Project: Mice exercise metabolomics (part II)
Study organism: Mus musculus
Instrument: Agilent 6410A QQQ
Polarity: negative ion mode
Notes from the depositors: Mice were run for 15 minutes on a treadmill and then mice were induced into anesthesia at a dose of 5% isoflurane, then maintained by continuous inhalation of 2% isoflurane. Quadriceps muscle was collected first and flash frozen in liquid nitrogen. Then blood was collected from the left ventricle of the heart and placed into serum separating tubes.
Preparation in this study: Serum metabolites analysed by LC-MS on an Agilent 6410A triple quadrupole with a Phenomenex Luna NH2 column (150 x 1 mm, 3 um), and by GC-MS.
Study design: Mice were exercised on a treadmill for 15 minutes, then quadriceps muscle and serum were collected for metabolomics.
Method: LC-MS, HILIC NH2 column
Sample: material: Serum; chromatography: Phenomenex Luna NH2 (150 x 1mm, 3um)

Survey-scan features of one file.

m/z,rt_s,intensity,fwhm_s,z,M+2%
336.328,97,1.7e4,7,1,4
461.364,97,7.6e3,6,1,-
59.015,98,1.5e4,7,-,-
396.349,98,7.8e3,6,1,-
417.322,99,7.9e3,7,1,-
816.575,102,1.6e5,4,1,59
840.575,102,7.5e4,4,1,90
792.535,102,4.3e4,6,1,-
820.567,102,3.4e4,6,1,26
868.603,102,3.3e4,5,1,-
845.606,102,3.2e4,4,-,-
864.577,102,2.3e4,5,1,107
847.598,102,1.0e4,4,1,17
838.562,102,7.6e3,5,1,-
814.552,102,7.3e3,3,1,-
802.566,102,7.2e3,5,1,66
554.345,106,2.6e5,13,1,-
556.326,106,1.9e5,12,1,34
582.372,106,8.2e4,14,1,-
578.345,106,6.4e4,15,1,98
584.360,106,4.0e4,12,1,10
480.311,106,3.9e4,12,1,5
409.238,106,2.5e4,12,1,-
560.332,106,1.7e4,11,-,-
602.344,106,1.6e4,24,1,74
1025.634,106,1.2e4,11,1,48
435.253,106,1.2e4,9,1,-
504.309,106,1.1e4,15,1,-
508.341,106,1.1e4,12,1,8
904.570,106,9.6e3,13,1,16
1049.649,106,8.9e3,12,1,90
1053.661,106,8.8e3,12,1,40
437.269,106,8.5e3,12,1,-
568.363,106,8.4e3,13,1,-
530.303,107,1.6e5,12,-,-
532.301,107,5.7e4,12,1,5
433.238,107,7.3e3,28,1,-
506.325,107,7.3e3,15,-,-
494.326,107,6.8e3,12,1,-
966.000,110,8.3e3,19,-,-
531.306,111,4.0e4,13,-,-
540.335,111,1.4e4,13,-,-
528.297,111,7.9e3,15,1,-
417.322,113,1.1e4,14,1,-
737.536,116,1.0e4,18,1,45
816.576,118,2.4e5,10,1,63
840.575,118,9.6e4,11,1,-
842.585,118,9.4e4,11,-,-
761.581,118,7.0e4,8,1,27
868.606,118,6.1e4,9,-,-
820.573,118,4.6e4,13,1,26
843.599,118,4.3e4,10,-,-
866.587,118,3.0e4,12,1,-
794.542,118,2.7e4,14,1,26
864.576,118,2.5e4,11,1,-
59.015,118,2.1e4,17,-,-
802.567,118,1.2e4,11,-,-
830.595,118,1.2e4,11,-,-
372.304,118,1.1e4,13,1,36
396.348,118,1.1e4,13,1,-
826.582,118,9.6e3,12,1,77
892.605,118,9.5e3,11,1,-
852.604,118,8.8e3,10,1,106
838.562,118,8.3e3,12,1,-
814.557,118,8.1e3,12,-,-
804.581,118,7.9e3,12,1,43
894.616,118,7.4e3,9,1,41
824.582,118,7.1e3,11,1,-
844.606,119,1.5e5,9,1,35
869.626,119,3.3e4,8,-,-
870.620,119,3.3e4,9,-,-
789.609,119,1.7e4,8,-,-
872.675,119,1.6e4,7,-,-
790.588,119,1.0e4,7,1,-
759.567,119,9.8e3,11,1,-
832.593,119,9.7e3,11,1,36
859.683,119,7.7e3,7,-,-
572.481,119,7.6e3,10,1,51
742.540,119,7.3e3,11,1,-
787.597,119,7.2e3,9,-,-
873.692,120,1.4e4,8,1,21
336.327,121,5.7e4,13,1,5
682.591,121,1.3e4,11,1,-
684.601,121,1.2e4,12,1,36
656.572,121,9.6e3,13,1,47
429.373,121,8.0e3,11,1,-
337.329,122,1.3e4,10,-,-
473.219,123,7.5e3,19,1,-
445.187,124,1.8e4,19,1,7
955.973,147,4.8e4,21,1,34
233.154,147,2.7e4,4,1,-
761.582,150,7.2e4,5,-,-
816.577,150,7.2e4,6,-,-
844.612,150,4.0e4,5,-,-
840.576,150,2.7e4,6,1,-
842.591,150,2.4e4,5,-,-
843.633,150,1.6e4,4,-,-
868.610,150,1.5e4,6,-,-
789.610,150,1.3e4,4,-,-
869.659,150,1.3e4,4,1,-
